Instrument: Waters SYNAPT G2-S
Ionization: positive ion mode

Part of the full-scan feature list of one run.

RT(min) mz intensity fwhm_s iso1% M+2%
0.19 275.889 1.8e2 9 - -
0.21 116.968 3.8e2 9 - -
0.21 170.090 2.9e2 10 - -
0.26 194.115 4.0e2 9 - -
0.26 241.881 3.1e2 13 - -
0.26 199.177 2.3e2 20 - -
0.26 135.074 1.4e2 12 - -
0.27 133.920 1.7e2 26 - -
0.27 279.866 1.4e2 13 - -
0.29 55.927 1.8e2 11 - -
0.32 131.944 5.4e2 7 - -
0.32 284.295 3.7e2 21 - -
0.32 208.940 3.0e2 25 - -
0.32 214.137 1.5e2 12 - -
0.34 140.955 3.3e2 16 - -
0.34 262.857 3.0e2 14 - -
0.34 140.063 1.8e2 11 - -
0.37 138.967 3.1e2 16 - -
0.37 347.822 2.8e2 16 - -
0.37 156.884 1.8e2 18 - -
0.39 213.886 2.6e2 28 - -
0.39 125.958 1.5e2 12 - -
0.39 86.946 1.1e2 16 - -
0.39 209.981 9.7e1 16 - -
0.46 200.140 5.2e2 24 - -
0.46 246.862 2.8e2 8 - -
0.46 157.997 2.5e2 6 - -
0.46 219.051 1.8e2 14 - -
0.46 303.884 1.4e2 13 - -
0.46 233.911 1.3e2 14 - -
0.50 111.961 4.8e2 21 - -
0.50 116.969 3.6e2 14 - -
0.50 177.123 3.2e2 6 - -
0.50 196.906 1.4e2 13 - -
0.50 280.870 1.3e2 12 - -
0.50 159.963 1.3e2 16 - -
0.52 179.913 2.2e2 10 - -
0.54 136.924 4.2e2 7 - -
0.54 192.936 2.8e2 13 - -
0.54 115.973 1.8e2 30 - -
0.54 158.968 1.6e2 11 - -
0.54 177.942 1.5e2 19 - -
0.55 269.911 2.4e2 12 - -
0.55 127.949 1.8e2 16 - -
0.55 130.000 1.4e2 8 - -
0.58 181.930 3.5e2 16 - -
0.58 223.905 2.6e2 9 - -
0.58 172.128 2.0e2 22 - -
0.60 112.963 2.6e2 19 - -
0.60 327.864 1.2e2 9 - -
0.60 156.072 1.0e2 13 - -
0.61 100.950 5.4e2 10 - -
0.61 192.156 4.9e2 7 - -
0.61 166.953 3.0e2 6 - -
0.61 150.909 1.6e2 14 - -
0.61 182.025 1.2e2 24 - -
0.61 168.949 1.1e2 16 - -
0.63 145.031 1.8e2 9 - -
0.63 122.054 1.7e2 14 - -
0.63 176.978 1.2e2 9 - -
0.63 101.952 1.2e2 18 - -
0.67 229.137 2.0e2 32 - -
0.67 179.913 1.9e2 25 - -
0.69 312.326 2.9e2 9 - -
0.69 154.985 2.1e2 10 - -
0.69 173.925 1.8e2 16 - -
0.69 285.241 1.6e2 4 - -
0.69 191.913 1.5e2 10 - -
0.71 141.977 4.0e2 22 - -
0.71 241.882 2.6e2 20 - -
0.71 93.967 2.1e2 10 - -
0.71 156.956 1.5e2 12 - -
0.71 193.916 1.4e2 9 - -
0.72 109.963 3.3e2 16 - -
0.72 194.111 2.2e2 22 - -
0.72 70.935 2.2e2 21 - -
0.72 209.976 1.9e2 4 - -
0.72 131.997 1.7e2 14 - -
0.72 124.947 1.4e2 8 - -
0.74 118.079 3.1e2 20 - -
0.74 143.953 2.8e2 19 - -
0.74 138.956 2.2e2 28 - -
0.74 272.879 2.2e2 10 - -
0.76 134.936 3.3e2 37 - -
0.76 140.996 3.2e2 16 - -
0.76 117.929 2.5e2 8 - -
0.78 138.962 4.0e2 9 - -
0.78 184.988 2.2e2 30 - -
0.78 99.955 1.2e2 11 - -
0.78 168.009 9.8e1 11 - -
0.80 145.030 2.0e2 7 - -
0.80 130.002 1.8e2 25 - -
0.80 317.050 1.4e2 9 - -
0.80 86.946 1.2e2 14 - -
0.81 268.911 5.3e2 8 - -
0.81 174.144 2.8e2 9 - -
0.83 247.890 2.7e2 11 - -
0.83 199.176 2.1e2 28 - -
0.83 98.977 2.0e2 16 - -
0.83 120.005 1.6e2 26 - -
0.83 128.977 1.4e2 15 - -
0.83 187.941 1.3e2 7 - -
0.83 163.032 1.0e2 10 - -
0.84 154.977 2.2e2 14 - -
0.84 115.957 2.2e2 12 - -
0.84 142.953 2.0e2 16 - -
0.84 131.967 1.6e2 13 - -
0.88 279.863 4.3e2 7 - -
0.88 183.110 1.7e2 9 - -
0.88 187.122 1.4e2 9 - -
0.88 150.908 1.3e2 9 - -
0.91 179.058 3.0e2 16 - -
0.91 259.892 1.4e2 14 - -
0.93 102.006 5.4e2 16 - -
0.93 241.881 2.4e2 17 - -
0.93 86.011 1.7e2 23 - -
0.93 219.894 1.6e2 16 - -
0.93 223.987 1.6e2 13 - -
0.93 152.974 1.3e2 24 - -
0.93 233.910 1.2e2 12 - -
0.93 177.952 1.1e2 8 - -
0.95 126.980 2.0e2 13 - -
0.98 280.872 1.9e2 18 - -
0.98 191.913 1.1e2 22 - -
0.98 97.984 9.7e1 11 - -
1.00 114.965 4.0e2 5 - -
1.00 131.923 3.8e2 19 - -
1.00 168.948 1.3e2 30 - -
1.02 183.106 3.7e2 9 - -
1.02 413.272 3.1e2 12 - -
1.02 93.967 2.5e2 12 - -
1.02 307.862 2.5e2 28 - -
1.02 96.965 2.1e2 8 - -
1.02 131.997 1.8e2 30 - -
1.02 179.101 1.7e2 20 - -
1.02 133.921 1.4e2 22 - -
1.02 207.980 1.3e2 14 - -
1.04 258.884 4.6e2 6 - -
1.04 218.863 2.2e2 17 - -
1.04 218.926 1.8e2 16 - -
1.04 131.075 1.5e2 14 - -
1.04 309.188 1.3e2 22 - -
1.08 429.247 3.8e2 9 - -
1.08 100.926 3.4e2 14 - -
1.08 209.976 2.8e2 10 - -
1.08 140.960 2.7e2 17 - -
1.08 145.949 1.5e2 8 - -
1.08 191.908 1.3e2 14 - -
1.10 101.958 2.1e2 12 - -
1.10 103.949 1.4e2 17 - -
1.13 86.946 9.7e1 17 - -
1.15 142.958 3.7e2 16 - -
1.16 268.908 4.0e2 18 - -
1.16 166.953 3.3e2 7 - -
1.16 309.939 2.3e2 13 - -
1.16 262.858 1.6e2 14 - -
1.16 114.954 1.4e2 16 - -
1.18 138.965 3.9e2 11 - -
1.18 134.935 2.9e2 9 - -
1.18 127.950 2.8e2 16 - -
1.18 172.127 2.8e2 7 - -
1.18 140.062 2.2e2 5 - -
1.18 285.243 1.7e2 15 - -
1.20 99.962 3.5e2 10 - -
1.20 223.904 2.3e2 9 - -
1.20 156.957 2.2e2 10 - -
1.20 177.122 2.0e2 29 - -
1.20 78.978 1.4e2 9 - -
1.20 114.976 1.3e2 8 - -
1.20 226.899 1.0e2 9 - -
1.21 229.137 3.0e2 8 - -
1.21 197.125 2.9e2 10 - -
1.21 193.926 2.9e2 13 - -
1.21 138.957 2.7e2 25 - -
1.21 143.953 2.7e2 13 - -
1.21 154.985 1.7e2 9 - -
1.21 163.033 1.4e2 17 - -
1.21 204.111 1.3e2 10 - -
1.21 240.888 8.8e1 6 - -
1.23 140.995 3.3e2 21 - -
1.23 139.957 3.3e2 20 - -
1.23 192.152 3.1e2 13 - -
1.23 272.879 2.4e2 15 - -
1.23 260.934 2.0e2 6 - -
1.23 112.962 1.7e2 24 - -
1.23 133.094 9.8e1 10 - -
1.25 222.956 2.3e2 23 - -
1.25 98.966 1.6e2 11 - -
1.30 194.112 2.4e2 6 - -
1.32 100.924 2.7e2 15 - -
1.32 172.126 1.3e2 12 - -
1.34 150.908 2.9e2 11 - -
1.34 142.961 2.0e2 12 - -
1.34 280.872 1.6e2 10 - -
1.34 247.888 1.1e2 10 - -
1.35 98.962 2.8e2 23 - -
1.35 193.929 2.0e2 6 - -
1.35 250.950 1.6e2 27 - -
1.35 98.979 8.1e1 10 - -
1.37 102.006 4.6e2 5 - -
1.37 190.929 3.8e2 11 - -
1.37 122.053 2.3e2 13 - -
1.37 191.912 1.7e2 20 - -
1.37 207.981 1.3e2 14 - -
1.37 187.121 1.3e2 24 - -
1.37 208.939 9.9e1 6 - -
1.38 219.930 2.8e2 6 - -
1.38 130.002 2.6e2 18 - -
1.38 158.955 1.4e2 6 - -
1.38 296.844 1.3e2 6 - -
1.38 89.932 9.2e1 7 - -
1.40 116.970 3.9e2 8 - -
1.40 183.109 2.1e2 16 - -
1.40 281.099 1.9e2 22 - -
1.40 261.907 1.3e2 12 - -
1.40 156.974 9.8e1 16 - -
1.42 140.962 3.2e2 9 - -
1.42 86.011 2.1e2 13 - -
1.42 78.978 2.1e2 19 - -
1.42 199.175 2.0e2 23 - -
1.42 152.974 1.7e2 11 - -
1.42 116.023 1.6e2 13 - -
1.42 220.930 1.4e2 11 - -
1.44 157.995 2.3e2 10 - -
1.44 199.144 2.0e2 7 - -
1.46 200.140 4.1e2 24 - -
1.46 96.965 3.0e2 17 - -
1.46 140.062 1.3e2 24 - -
1.46 233.071 7.3e1 13 - -
1.50 155.970 1.3e2 7 - -
1.52 222.123 3.5e2 10 - -
1.52 184.988 3.2e2 13 - -
1.52 223.905 1.7e2 16 - -
1.52 140.988 1.2e2 16 - -
1.54 182.025 2.6e2 7 - -
1.54 195.904 1.6e2 5 - -
1.56 192.945 4.4e2 15 - -
1.56 109.963 2.4e2 13 - -
1.56 156.956 1.5e2 33 - -
1.56 168.949 1.3e2 7 - -
1.58 101.958 1.6e2 19 - -
1.58 192.143 9.2e1 8 - -
1.60 102.006 4.5e2 12 - -
1.60 139.977 2.5e2 13 - -
1.60 105.026 2.4e2 12 - -
1.60 159.111 1.5e2 16 - -
1.60 367.266 1.5e2 6 - -
1.60 116.020 1.2e2 12 - -
1.60 118.016 8.4e1 8 - -
1.61 130.960 2.9e2 5 - -
1.61 163.034 1.8e2 13 - -
1.61 138.983 1.7e2 14 - -
1.61 218.925 1.7e2 8 - -
1.61 272.874 1.2e2 15 - -
1.61 219.895 1.0e2 8 - -
1.63 161.091 3.4e2 19 - -
1.63 181.927 2.6e2 7 - -
1.63 195.117 2.0e2 7 - -
1.63 101.933 1.6e2 9 - -
1.63 124.949 1.5e2 13 - -
1.63 186.934 1.1e2 6 - -
1.63 202.890 8.3e1 9 - -
1.65 268.910 2.9e2 12 - -
1.65 140.952 1.8e2 15 - -
1.65 172.126 1.8e2 8 - -
1.66 140.996 4.7e2 7 - -
1.66 190.934 2.2e2 23 - -
1.66 258.884 1.7e2 17 - -
1.66 274.879 1.2e2 13 - -
1.66 181.104 1.2e2 14 - -
1.66 70.934 8.6e1 10 - -
1.70 194.114 3.6e2 35 - -
1.70 131.077 2.8e2 5 - -
1.70 115.972 1.5e2 11 - -
1.73 131.924 4.1e2 9 - -
1.73 114.959 4.0e2 8 - -
1.73 124.950 2.1e2 7 - -
1.73 166.952 2.0e2 8 - -
1.73 236.936 1.4e2 17 - -
1.75 214.916 4.6e2 5 - -
1.75 149.017 4.2e2 13 - -
1.75 285.241 2.6e2 18 - -
1.75 177.123 1.9e2 27 - -
1.75 209.977 1.6e2 25 - -
1.75 135.985 1.3e2 8 - -
1.75 391.287 1.0e2 10 - -
1.77 88.008 1.6e2 18 - -
1.77 219.054 1.6e2 15 - -
1.77 125.956 1.5e2 4 - -
1.77 170.112 1.1e2 15 - -
1.78 184.986 2.2e2 10 - -
1.78 114.964 1.6e2 11 - -
1.78 261.906 1.6e2 6 - -
1.78 168.950 1.6e2 24 - -
1.78 78.978 1.3e2 4 - -
1.80 184.990 3.4e2 5 - -
1.80 209.926 2.6e2 14 - -
1.80 134.021 1.3e2 11 - -
1.82 195.909 3.6e2 14 - -
1.82 214.914 3.4e2 17 - -
1.82 138.966 3.4e2 17 - -
1.82 154.976 2.7e2 17 - -
1.82 92.959 2.4e2 12 - -
1.82 260.886 1.4e2 10 - -
1.82 307.861 1.4e2 10 - -
1.83 284.294 4.8e2 26 - -
1.83 246.861 3.1e2 4 - -
1.83 98.964 2.9e2 10 - -
1.83 194.110 2.9e2 17 - -
1.83 135.074 2.4e2 10 - -
1.83 279.864 1.7e2 8 - -
1.83 103.949 1.2e2 11 - -
1.85 126.966 2.6e2 18 - -
1.85 201.883 2.5e2 7 - -
1.85 140.062 1.5e2 24 - -
1.85 217.099 9.7e1 9 - -
1.87 141.977 3.8e2 11 - -
1.87 142.955 3.2e2 9 - -
1.87 199.176 2.6e2 8 - -
1.87 90.969 1.5e2 8 - -
1.87 229.136 1.4e2 12 - -
1.87 223.902 1.3e2 23 - -
1.87 145.026 1.3e2 8 - -
1.91 125.979 4.3e2 17 - -
1.91 163.033 3.7e2 6 - -
1.91 105.027 3.4e2 7 - -
1.91 131.076 3.3e2 8 - -
1.91 241.881 2.9e2 23 - -
1.91 179.104 1.5e2 12 - -
1.94 142.959 3.0e2 33 - -
1.94 182.023 1.4e2 15 - -
1.95 156.036 4.5e2 24 - -
1.95 131.923 3.4e2 36 - -
1.95 209.924 2.7e2 11 - -
1.95 151.915 2.1e2 22 - -
1.95 122.054 2.0e2 15 - -
1.95 184.880 1.8e2 35 - -
1.97 171.146 4.3e2 5 - -
1.97 139.956 3.8e2 8 - -
1.97 174.143 2.5e2 6 - -
1.97 193.902 1.2e2 13 - -
1.98 301.074 4.5e2 8 - -
1.98 98.966 1.9e2 11 - -
1.98 173.927 1.6e2 6 - -
2.00 134.935 4.4e2 44 - -
2.00 114.960 2.9e2 17 - -
2.00 130.001 2.4e2 16 - -
2.00 280.872 1.8e2 4 - -
2.01 183.108 4.3e2 6 - -
2.01 100.925 3.0e2 7 - -
2.01 89.063 1.8e2 10 - -
2.01 194.947 1.2e2 13 - -
2.01 86.011 1.0e2 11 - -
2.03 179.059 1.7e2 33 - -
2.03 236.934 9.9e1 10 - -
2.05 170.090 3.5e2 4 - -
2.05 213.886 2.7e2 7 - -
2.05 120.004 2.2e2 23 - -
2.05 96.966 1.2e2 10 - -
2.05 144.986 1.2e2 13 - -
2.06 116.968 2.9e2 19 - -
2.06 178.905 1.2e2 10 - -
2.08 274.877 1.7e2 9 - -
2.13 191.140 3.9e2 8 - -
2.13 177.943 1.8e2 16 - -
2.13 217.101 1.7e2 17 - -
2.13 172.126 1.6e2 20 - -
2.13 93.967 1.3e2 10 - -
2.13 201.884 9.1e1 10 - -
2.15 219.932 2.3e2 40 - -
2.15 250.899 2.1e2 11 - -
2.15 156.957 2.0e2 8 - -
2.15 190.929 1.8e2 9 - -
2.15 110.002 1.7e2 15 - -
2.15 201.144 9.2e1 8 - -
2.16 140.958 3.8e2 10 - -
2.16 102.007 3.2e2 14 - -
2.16 284.297 2.4e2 5 - -
2.16 280.872 1.9e2 16 - -
2.16 367.268 1.2e2 15 - -
2.16 97.953 1.2e2 19 - -
2.18 174.141 1.6e2 8 - -
2.18 195.997 1.3e2 13 - -
2.20 127.950 2.9e2 17 - -
2.20 312.326 2.0e2 27 - -
2.22 187.941 1.1e2 9 - -
2.22 156.959 1.0e2 15 - -
2.24 192.155 5.0e2 20 - -
2.24 126.980 2.9e2 10 - -
2.24 229.138 2.3e2 16 - -
2.24 193.927 2.3e2 22 - -
2.24 187.121 1.4e2 10 - -
2.26 138.959 2.9e2 8 - -
2.26 162.931 2.8e2 10 - -
2.26 140.992 2.3e2 10 - -
2.26 192.945 2.1e2 22 - -
2.26 114.956 1.8e2 13 - -
2.26 170.091 1.5e2 25 - -
2.26 193.902 8.8e1 10 - -
2.28 207.981 1.3e2 17 - -
